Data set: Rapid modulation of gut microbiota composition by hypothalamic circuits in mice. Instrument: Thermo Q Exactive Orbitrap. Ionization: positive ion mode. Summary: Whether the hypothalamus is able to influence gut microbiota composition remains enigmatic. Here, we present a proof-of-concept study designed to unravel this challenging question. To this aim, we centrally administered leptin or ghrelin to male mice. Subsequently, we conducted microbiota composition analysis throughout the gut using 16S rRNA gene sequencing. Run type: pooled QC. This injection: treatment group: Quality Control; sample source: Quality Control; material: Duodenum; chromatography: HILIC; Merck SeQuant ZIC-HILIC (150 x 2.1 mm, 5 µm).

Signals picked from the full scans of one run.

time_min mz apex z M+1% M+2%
0.21 62.060 3.1e5 - - -
0.21 83.080 1.7e5 - - -
0.21 330.279 4.8e4 - - -
0.37 60.081 4.2e5 - - -
0.37 81.025 5.0e4 - - -
0.37 181.999 3.0e4 - - -
0.37 327.201 2.8e4 - - -
0.43 105.042 9.0e5 - - -
0.43 122.096 6.8e5 - - -
0.43 88.076 4.9e5 - - -
0.43 83.058 4.4e5 - - -
0.43 182.081 7.2e4 - - -
0.43 409.314 4.0e4 - - -
0.43 181.899 3.4e4 - - -
0.43 131.081 3.2e4 - - -
0.43 200.103 3.1e4 - - -
0.48 64.016 8.2e5 - - -
0.48 61.040 3.0e5 - - -
0.48 95.056 3.8e4 - - -
0.48 134.106 2.8e4 - - -
0.48 177.077 2.7e4 - - -
0.54 132.107 2.8e4 - - -
0.59 76.039 4.5e5 - - -
0.59 62.060 3.5e5 - - -
0.59 299.182 4.2e4 - - -
0.59 161.107 3.3e4 - - -
0.65 137.046 1.0e6 - - -
0.65 108.068 5.6e5 - - -
0.65 60.081 3.6e5 - - -
0.65 345.231 4.2e4 - - -
0.65 87.055 3.5e4 - - -
0.65 242.150 3.3e4 - - -
0.65 156.077 2.7e4 - - -
0.70 79.029 4.6e5 - - -
0.70 96.064 4.2e5 - - -
0.70 298.273 1.9e5 - - -
0.70 82.053 8.4e4 - - -
0.70 372.289 3.3e4 - - -
0.70 210.124 3.3e4 - - -
0.81 95.064 4.5e4 - - -
0.87 309.242 1.0e6 - - -
0.87 634.540 7.6e5 - - -
0.87 610.540 2.1e5 - - -
0.92 369.351 1.3e6 1 29 -
0.92 372.310 1.1e6 - - -
0.92 355.284 9.3e5 - - -
0.92 388.305 4.0e5 - - -
0.92 279.232 2.5e5 - - -
0.92 295.226 2.5e5 - - -
0.92 377.324 1.1e5 - - -
0.92 200.164 7.1e4 - - -
0.98 171.149 1.5e6 - - -
0.98 121.065 9.4e5 - - -
0.98 102.091 7.8e5 - - -
0.98 324.289 7.1e5 - - -
0.98 180.102 6.0e5 - - -
0.98 139.112 6.0e5 - - -
0.98 212.128 5.0e5 - - -
0.98 371.279 4.9e5 - - -
0.98 337.237 4.3e5 - - -
0.98 251.185 4.2e5 - - -
0.98 179.064 3.8e5 - - -
0.98 210.112 3.7e5 - - -
0.98 105.070 3.2e5 - - -
0.98 300.289 2.5e5 - - -
0.98 321.242 2.2e5 - - -
0.98 118.065 2.1e5 - - -
0.98 224.128 1.8e5 - - -
0.98 326.305 1.6e5 - - -
0.98 280.263 1.3e5 - - -
0.98 293.211 1.2e5 - - -
0.98 226.165 1.2e5 - - -
0.98 389.255 1.1e5 - - -
0.98 182.118 1.1e5 - - -
0.98 175.132 1.0e5 - - -
0.98 216.196 9.7e4 - - -
0.98 182.139 8.3e4 - - -
0.98 223.169 8.0e4 - - -
1.04 210.149 1.1e6 - - -
1.04 261.127 9.2e5 - - -
1.04 84.057 9.0e5 - - -
1.04 83.063 7.9e5 - - -
1.04 130.050 6.0e5 - - -
1.04 342.238 5.6e5 - - -
1.04 291.170 4.3e5 - - -
1.04 83.040 3.2e5 - - -
1.04 520.331 1.9e5 - - -
1.04 321.147 1.9e5 - - -
1.04 208.133 1.6e5 - - -
1.04 191.085 1.5e5 - - -
1.04 110.020 1.4e5 - - -
1.04 172.133 1.1e5 - - -
1.04 186.149 9.0e4 - - -
1.04 256.263 3.8e4 - - -
1.09 181.133 2.1e5 - - -
1.09 385.244 1.2e5 - - -
1.15 201.123 1.5e6 - - -
1.15 215.139 1.5e6 - - -
1.15 144.102 4.1e5 - - -
1.15 136.112 3.8e5 - - -
